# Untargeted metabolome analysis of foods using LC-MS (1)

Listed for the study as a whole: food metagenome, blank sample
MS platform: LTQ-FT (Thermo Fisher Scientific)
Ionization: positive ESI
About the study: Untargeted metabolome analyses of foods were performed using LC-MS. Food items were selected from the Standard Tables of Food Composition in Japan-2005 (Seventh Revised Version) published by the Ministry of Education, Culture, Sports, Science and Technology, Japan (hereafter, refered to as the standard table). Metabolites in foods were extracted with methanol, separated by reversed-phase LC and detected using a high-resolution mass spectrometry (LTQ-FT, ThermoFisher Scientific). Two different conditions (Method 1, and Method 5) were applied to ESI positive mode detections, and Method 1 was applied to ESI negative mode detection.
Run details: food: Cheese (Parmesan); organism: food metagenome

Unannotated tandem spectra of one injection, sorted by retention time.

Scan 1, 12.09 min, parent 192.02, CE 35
mz,intensity
173.95,100
174.93,24

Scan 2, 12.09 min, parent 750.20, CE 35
mz,intensity
313.59,10
399.43,17
417.41,6
458.40,7
482.43,18
506.23,7
515.97,6
524.36,12
534.36,6
563.18,8
575.88,9
582.29,20
587.06,8
596.20,100
602.49,8
603.48,8
629.86,16
632.45,27
639.35,15
641.25,12
648.23,11
662.45,9
667.10,19
668.10,9
670.24,7
686.44,11
688.81,38
692.20,22
695.33,10
714.13,10
718.66,45
724.36,22
731.54,30
732.51,23
740.97,17
750.59,7

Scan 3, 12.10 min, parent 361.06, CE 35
mz,intensity
213.99,100

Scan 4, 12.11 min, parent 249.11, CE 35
mz,intensity
118.07,15
148.02,33
170.12,7
172.91,6
191.02,4
203.05,5
213.00,9
231.03,100

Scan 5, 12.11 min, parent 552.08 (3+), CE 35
mz,intensity
405.10,100
406.11,4

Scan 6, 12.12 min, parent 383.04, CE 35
mz,intensity
254.09,8
347.02,4
365.36,9
366.15,100

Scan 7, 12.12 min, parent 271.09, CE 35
mz,intensity
141.94,38
152.06,5
169.88,8
209.03,14
213.90,11
227.04,100
235.11,4
252.39,9
253.17,57
254.16,22

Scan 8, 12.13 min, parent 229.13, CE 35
mz,intensity
114.01,100
211.10,7

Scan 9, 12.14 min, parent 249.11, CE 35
mz,intensity
118.01,20
120.02,5
148.03,28
170.00,8
203.16,7
213.06,6
231.11,100

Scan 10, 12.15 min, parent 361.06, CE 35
mz,intensity
214.03,100
343.21,5

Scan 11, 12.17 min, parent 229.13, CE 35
mz,intensity
113.99,100
156.07,5
183.00,11
210.92,13

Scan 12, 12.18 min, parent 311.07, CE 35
mz,intensity
195.83,15
274.87,100
292.21,19
293.17,6
